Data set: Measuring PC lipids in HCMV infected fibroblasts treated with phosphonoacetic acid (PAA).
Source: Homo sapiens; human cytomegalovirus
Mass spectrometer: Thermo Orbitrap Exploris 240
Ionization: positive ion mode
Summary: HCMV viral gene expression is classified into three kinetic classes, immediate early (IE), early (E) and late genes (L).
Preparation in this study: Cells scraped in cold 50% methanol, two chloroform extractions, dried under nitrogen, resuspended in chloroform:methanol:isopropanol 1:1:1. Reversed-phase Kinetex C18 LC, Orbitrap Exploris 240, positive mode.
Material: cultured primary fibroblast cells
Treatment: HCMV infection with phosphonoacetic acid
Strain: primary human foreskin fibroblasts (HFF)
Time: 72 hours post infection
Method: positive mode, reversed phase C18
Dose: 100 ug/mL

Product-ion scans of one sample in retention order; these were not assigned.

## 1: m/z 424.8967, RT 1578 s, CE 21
(69.0384 14%)
(143.8123 18%)
(158.9642 75%)
(203.0849 100%)
(203.0959 17%)
(223.8021 16%)
(223.8161 16%)
(238.2509 14%)
(424.8966 60%)

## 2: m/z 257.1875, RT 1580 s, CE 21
(203.0854 27%)
(247.9818 6%)
(257.1877 100%)

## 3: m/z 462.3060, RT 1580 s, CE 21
(51.9567 55%)
(57.6169 49%)
(60.0807 100%)
(63.8056 48%)
(72.4976 53%)
(77.6279 56%)
(89.2597 54%)
(92.3773 48%)
(93.2551 52%)
(149.3026 56%)
(163.7443 55%)
(179.5556 58%)

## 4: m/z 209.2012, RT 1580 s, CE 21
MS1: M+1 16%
(115.9488 1%)
(130.0390 1%)
(149.0230 2%)
(209.2010 100%)

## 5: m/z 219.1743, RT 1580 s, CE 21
(60.0430 4%)
(103.8973 4%)
(219.1743 100%)

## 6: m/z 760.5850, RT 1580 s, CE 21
(122.9238 11%)
(149.0452 18%)
(157.0207 10%)
(184.0733 100%)
(202.0775 63%)
(281.0502 14%)
(299.0622 48%)
(300.0623 14%)
(343.0181 13%)
(355.0704 21%)
(356.0727 11%)
(357.0682 14%)
(359.0291 16%)
(360.0291 10%)
(417.0351 20%)
(429.0869 10%)
(431.0865 16%)
(500.8925 10%)
(504.1052 13%)
(505.1094 17%)
(611.9177 14%)
(760.5836 97%)

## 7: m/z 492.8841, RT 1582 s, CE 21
(94.1295 4%)
(102.1277 100%)
(117.0611 6%)
(158.9640 15%)
(178.2114 6%)
(202.0777 42%)
(260.9818 5%)
(492.8825 14%)

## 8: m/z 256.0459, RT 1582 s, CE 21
(114.8518 6%)
(125.1070 6%)
(194.0093 60%)
(202.0779 31%)
(256.0459 100%)

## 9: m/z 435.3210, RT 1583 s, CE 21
(98.9843 12%)
(186.1769 12%)
(194.0186 13%)
(202.0776 100%)
(205.2081 12%)
(276.8673 12%)
(283.0191 11%)
(286.7244 12%)

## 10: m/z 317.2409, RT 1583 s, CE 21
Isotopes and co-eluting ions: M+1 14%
(53.0368 16%)
(65.9548 17%)
(75.0289 16%)
(102.1278 69%)
(203.0854 100%)
(220.7442 16%)
(299.1614 20%)

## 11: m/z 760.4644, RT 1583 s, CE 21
(90.0862 4%)
(149.0446 5%)
(169.8302 3%)
(184.0733 100%)
(221.0849 5%)
(281.0509 6%)
(299.0620 15%)
(300.0637 5%)
(301.0597 11%)
(330.8919 3%)
(341.0175 4%)
(355.0698 5%)
(357.0694 3%)
(359.0280 7%)
(361.0247 4%)
(396.4438 3%)
(415.0373 5%)
(417.0349 7%)
(505.1025 5%)
(760.4625 8%)

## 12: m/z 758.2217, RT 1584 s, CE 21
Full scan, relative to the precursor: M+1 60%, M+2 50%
(97.1030 2%)
(149.0451 5%)
(167.0555 6%)
(184.0734 34%)
(203.0858 14%)
(221.0842 8%)
(225.0428 5%)
(239.0943 6%)
(281.0512 9%)
(299.0616 24%)
(303.9190 3%)
(341.0169 4%)
(355.0700 15%)
(359.0279 13%)
(364.0441 3%)
(415.0362 14%)
(429.0882 15%)
(503.1048 14%)
(593.4194 3%)
(638.1506 3%)
(758.2209 100%)

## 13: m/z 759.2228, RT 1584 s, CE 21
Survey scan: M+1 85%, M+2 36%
(149.0448 5%)
(184.0734 60%)
(196.8901 4%)
(221.0840 7%)
(225.0438 4%)
(239.0952 6%)
(281.0511 9%)
(282.0509 6%)
(299.0627 22%)
(300.0620 8%)
(344.9773 4%)
(355.0704 6%)
(356.0716 6%)
(359.0288 7%)
(360.0290 4%)
(415.0367 4%)
(416.0359 8%)
(430.0896 6%)
(503.1060 5%)
(504.1057 6%)
(730.1646 4%)
(759.2229 100%)

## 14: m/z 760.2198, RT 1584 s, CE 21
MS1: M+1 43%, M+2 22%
(149.0446 2%)
(184.0733 100%)
(185.0768 3%)
(225.0423 2%)
(281.0518 3%)
(299.0620 5%)
(301.0595 3%)
(355.0698 2%)
(415.0343 2%)
(760.2206 32%)

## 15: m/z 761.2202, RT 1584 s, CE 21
(184.0733 100%)
(185.0766 5%)
(299.0612 2%)
(761.2190 15%)

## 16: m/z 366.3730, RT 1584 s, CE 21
(59.9333 7%)
(133.1369 6%)
(136.1265 8%)
(175.8217 6%)
(366.3732 100%)

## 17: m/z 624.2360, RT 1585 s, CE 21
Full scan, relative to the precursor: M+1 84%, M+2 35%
(221.0845 92%)
(225.0428 43%)
(239.0944 66%)
(295.1031 36%)
(369.1220 60%)
(466.5180 41%)
(539.4919 33%)
(616.3218 34%)
(624.2368 100%)

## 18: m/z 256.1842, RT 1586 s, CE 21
(125.1076 1%)
(194.0092 11%)
(256.1842 100%)

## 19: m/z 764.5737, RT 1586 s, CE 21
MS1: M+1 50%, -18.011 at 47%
(102.1275 100%)
(108.0057 14%)
(151.0712 14%)
(214.8977 13%)
(414.7737 16%)
(424.7295 17%)
(458.5068 13%)
(479.5857 17%)
(739.2461 16%)
(764.5703 32%)

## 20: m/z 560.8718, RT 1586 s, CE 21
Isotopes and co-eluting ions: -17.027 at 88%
(63.0508 29%)
(65.9519 32%)
(148.0679 40%)
(158.9641 100%)

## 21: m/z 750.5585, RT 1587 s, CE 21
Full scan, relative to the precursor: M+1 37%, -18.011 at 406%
(88.1122 100%)
(119.0504 31%)
(253.1616 32%)
(261.3240 31%)
(332.2505 30%)
(349.1439 29%)
(541.7625 32%)

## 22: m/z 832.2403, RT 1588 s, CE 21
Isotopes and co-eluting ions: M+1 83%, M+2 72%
(104.1083 6%)
(119.0583 6%)
(134.8889 6%)
(181.1944 5%)
(239.0945 6%)
(278.9382 6%)
(281.0511 10%)
(299.0618 15%)
(355.0699 51%)
(415.0357 7%)
(564.6457 5%)
(815.8138 5%)
(832.2401 100%)

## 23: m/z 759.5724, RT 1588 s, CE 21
(149.0451 40%)
(167.0559 23%)
(184.0736 47%)
(221.0849 38%)
(225.0429 19%)
(239.0944 18%)
(281.0514 61%)
(299.0614 100%)
(300.0627 50%)
(341.0186 18%)
(342.0190 21%)
(355.0705 17%)
(356.0713 21%)
(359.0281 37%)
(360.0292 16%)
(415.0364 42%)
(416.0373 32%)
(417.0370 16%)
(429.0896 16%)
(430.0903 35%)
(503.1048 17%)
(504.1073 40%)

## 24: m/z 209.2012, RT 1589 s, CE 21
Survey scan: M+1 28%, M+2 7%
(78.9861 1%)
(83.0165 1%)
(89.0532 1%)
(149.0234 2%)
(191.1427 1%)
(209.2011 100%)

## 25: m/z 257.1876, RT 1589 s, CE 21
(117.8774 3%)
(195.0125 6%)
(202.0898 5%)
(257.1877 100%)

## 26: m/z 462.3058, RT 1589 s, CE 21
(60.0809 100%)
(112.9010 24%)
(196.2522 23%)
(245.8530 25%)
(333.3039 21%)
(386.9840 23%)

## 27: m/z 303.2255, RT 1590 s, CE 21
(52.0003 19%)
(55.0255 22%)
(57.9093 20%)
(90.9767 19%)
(102.1276 100%)
(159.0965 18%)
(237.1333 22%)
(298.9827 26%)

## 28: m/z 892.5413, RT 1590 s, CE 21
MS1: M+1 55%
(105.0699 14%)
(126.0515 10%)
(133.0858 14%)
(143.1306 9%)
(225.1275 13%)
(292.0113 11%)
(335.9345 9%)
(344.2939 9%)
(370.7273 8%)
(381.6603 9%)
(482.9227 10%)
(483.6879 8%)
(875.5172 11%)
(892.5381 100%)

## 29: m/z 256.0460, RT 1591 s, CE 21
(88.0758 7%)
(194.0093 65%)
(256.0460 100%)

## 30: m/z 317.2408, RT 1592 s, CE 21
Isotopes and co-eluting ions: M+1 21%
(66.9869 15%)
(102.1277 100%)
(145.9735 15%)
(299.1616 33%)

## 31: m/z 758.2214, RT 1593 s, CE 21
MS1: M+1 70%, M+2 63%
(100.9606 3%)
(149.0449 9%)
(157.0309 3%)
(167.0555 5%)
(184.0732 9%)
(187.0975 3%)
(203.0856 13%)
(221.0847 5%)
(225.0429 4%)
(239.0949 8%)
(281.0506 13%)
(299.0616 32%)
(299.1216 3%)
(341.0191 7%)
(355.0698 13%)
(359.0299 14%)
(415.0361 12%)
(429.0890 14%)
(503.1075 11%)
(625.0968 3%)
(678.5734 3%)
(758.2214 100%)

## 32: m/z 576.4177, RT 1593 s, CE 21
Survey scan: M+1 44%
(67.6574 12%)
(70.3012 12%)
(76.7381 13%)
(102.1277 100%)
(116.2334 14%)
(118.8294 14%)
(220.7105 14%)
(294.9668 13%)
(576.4175 39%)

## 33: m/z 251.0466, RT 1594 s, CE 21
(76.9329 4%)
(87.0453 4%)
(98.9842 9%)
(174.9923 5%)
(176.2207 4%)
(206.9147 4%)
(223.0760 5%)
(251.0468 100%)

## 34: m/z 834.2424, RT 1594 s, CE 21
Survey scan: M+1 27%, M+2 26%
(94.9617 6%)
(110.8737 7%)
(123.9659 7%)
(201.1127 14%)
(238.9589 7%)
(355.0702 21%)
(356.0695 10%)
(357.0674 14%)
(361.7025 7%)
(834.2402 100%)

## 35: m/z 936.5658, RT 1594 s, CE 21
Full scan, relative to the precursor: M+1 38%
(101.0170 6%)
(105.0699 15%)
(117.0693 6%)
(127.9393 6%)
(133.0860 11%)
(192.2245 8%)
(232.2725 6%)
(276.2920 6%)
(279.1604 8%)
(524.7923 6%)
(534.0190 9%)
(936.5690 100%)

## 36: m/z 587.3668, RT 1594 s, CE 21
(128.9576 16%)
(346.3426 15%)
(353.8462 15%)
(587.3636 100%)

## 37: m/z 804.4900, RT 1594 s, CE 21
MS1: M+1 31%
(89.0599 14%)
(92.1067 7%)
(105.0699 23%)
(133.0858 17%)
(145.1271 7%)
(178.9870 7%)
(225.1280 15%)
(352.3076 8%)
(456.5102 7%)
(582.7103 8%)
(590.9622 6%)
(694.7747 7%)
(737.7356 8%)
(804.4883 100%)

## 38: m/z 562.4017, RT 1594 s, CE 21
(88.1120 100%)
(152.8989 14%)
(223.2299 14%)
(231.0101 14%)
(305.6662 13%)
(327.7233 13%)
(340.1130 14%)
(562.4014 22%)

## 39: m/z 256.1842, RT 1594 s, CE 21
(88.0757 2%)
(194.0093 11%)
(256.1842 100%)

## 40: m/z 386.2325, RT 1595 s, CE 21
(57.8898 76%)
(74.0965 100%)
(118.9572 92%)
(120.8807 73%)
(137.0917 70%)
(151.0313 68%)
(292.6865 72%)
(325.1487 84%)

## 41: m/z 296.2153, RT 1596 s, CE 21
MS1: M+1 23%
(52.9203 1%)
(125.1073 23%)
(207.1857 42%)
(288.7587 1%)
(296.2155 100%)

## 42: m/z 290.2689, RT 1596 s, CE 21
(55.9429 4%)
(88.9448 7%)
(109.1494 5%)
(155.9931 5%)
(249.1846 5%)
(282.0237 5%)
(286.9171 5%)
(290.2690 100%)

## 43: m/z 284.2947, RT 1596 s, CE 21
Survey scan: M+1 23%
(158.9635 1%)
(284.2946 100%)

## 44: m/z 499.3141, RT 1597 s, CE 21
(105.0698 100%)
(110.1342 11%)
(193.1420 12%)
(490.8009 14%)
(499.3160 73%)

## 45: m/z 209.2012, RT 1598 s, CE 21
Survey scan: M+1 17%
(95.0854 1%)
(149.0230 3%)
(209.2011 100%)

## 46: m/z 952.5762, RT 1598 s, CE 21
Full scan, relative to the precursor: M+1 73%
(105.0699 10%)
(105.0945 8%)
(118.9198 8%)
(133.0861 7%)
(161.8878 7%)
(325.3820 7%)
(344.3346 8%)
(420.9742 7%)
(475.2424 6%)
(620.3839 6%)
(952.5765 100%)

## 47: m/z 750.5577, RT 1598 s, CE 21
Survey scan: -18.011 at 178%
(88.1121 100%)
(104.9029 14%)
(403.7466 15%)
(750.5612 56%)

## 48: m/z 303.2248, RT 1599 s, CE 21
(84.9820 17%)
(102.1277 100%)
(151.0236 22%)
(176.8984 19%)
(219.1216 18%)
(237.1339 29%)

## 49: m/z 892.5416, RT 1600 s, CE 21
(105.0700 23%)
(109.9698 7%)
(133.0861 16%)
(186.1680 8%)
(202.0900 10%)
(225.1272 12%)
(544.8124 6%)
(567.4352 6%)
(824.2313 7%)
(840.9553 8%)
(892.5417 100%)

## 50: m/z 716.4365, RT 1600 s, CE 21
(89.0598 16%)
(105.0701 18%)
(133.0860 26%)
(225.1269 8%)
(319.0389 8%)
(348.9533 8%)
(380.9652 8%)
(396.6616 9%)
(482.1894 9%)
(569.0206 8%)
(595.3509 13%)
(699.4134 10%)
(716.4358 100%)

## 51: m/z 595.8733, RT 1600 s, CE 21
(133.0862 20%)
(176.9324 19%)
(191.9884 22%)
(244.1096 28%)
(300.2084 20%)
(595.8709 100%)

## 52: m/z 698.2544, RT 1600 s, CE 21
(87.0479 21%)
(143.1391 21%)
(158.9648 22%)
(221.0843 59%)
(225.0432 32%)
(239.0956 41%)
(295.1028 63%)
(299.0625 26%)
(369.1199 30%)
(538.7009 19%)
(573.8738 18%)
(698.2527 100%)

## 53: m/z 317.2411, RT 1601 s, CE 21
(58.9433 20%)
(58.9452 21%)
(67.0856 19%)
(89.0571 20%)
(102.1277 100%)
(105.9327 20%)
(109.0824 24%)
(148.9179 19%)

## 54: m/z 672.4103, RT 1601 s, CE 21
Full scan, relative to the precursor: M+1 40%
(89.0598 37%)
(89.0737 13%)
(105.0695 21%)
(125.0461 13%)
(133.0857 30%)
(177.1124 20%)
(238.9460 13%)
(260.0904 13%)
(459.2795 13%)
(608.0500 16%)
(672.4102 100%)

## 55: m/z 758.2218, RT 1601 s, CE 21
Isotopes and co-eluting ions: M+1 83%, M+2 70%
(89.0647 3%)
(90.8660 3%)
(149.0450 8%)
(170.7962 3%)
(184.0733 21%)
(219.1526 3%)
(221.0847 8%)
(227.2310 3%)
(239.0951 7%)
(281.0510 15%)
(299.0617 35%)
(304.9937 3%)
(314.0575 3%)
(341.0188 8%)
(355.0700 12%)
(359.0285 13%)
(415.0364 15%)
(429.0890 14%)
(503.1071 13%)
(758.2219 100%)

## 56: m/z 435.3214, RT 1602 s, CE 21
(56.3765 100%)
(59.4447 89%)
(59.4466 96%)
(63.2783 77%)
(65.2361 76%)
(73.1335 77%)
(80.2684 87%)
(185.5461 88%)
(259.8168 79%)
(284.5769 83%)

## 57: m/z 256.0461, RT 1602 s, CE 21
(194.0092 62%)
(203.0849 27%)
(256.0461 100%)

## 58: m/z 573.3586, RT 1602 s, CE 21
(133.0855 18%)
(246.8693 10%)
(430.8374 10%)
(564.8455 15%)
(573.3567 100%)

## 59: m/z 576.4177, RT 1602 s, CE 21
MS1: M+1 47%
(85.1120 2%)
(88.1120 3%)
(102.1277 100%)
(149.8338 2%)
(204.1918 2%)
(290.2260 3%)
(576.4177 22%)

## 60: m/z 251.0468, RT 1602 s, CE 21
(98.9843 3%)
(167.1767 2%)
(195.1015 2%)
(223.0761 3%)
(251.0467 100%)

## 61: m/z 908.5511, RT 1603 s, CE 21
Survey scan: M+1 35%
(105.0700 17%)
(109.0092 5%)
(133.0862 16%)
(329.1900 7%)
(343.7841 5%)
(373.2152 6%)
(423.1529 5%)
(460.3091 6%)
(610.5020 5%)
(654.3232 5%)
(746.6067 5%)
(840.9489 6%)
(908.5514 100%)

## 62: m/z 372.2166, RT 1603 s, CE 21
(56.0768 26%)
(60.0808 54%)
(285.8743 43%)
(356.0708 100%)

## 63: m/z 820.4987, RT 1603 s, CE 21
(89.0596 11%)
(105.0699 18%)
(133.0859 25%)
(177.1120 11%)
(279.2350 10%)
(289.8939 7%)
(320.2461 8%)
(423.1781 8%)
(820.5021 100%)
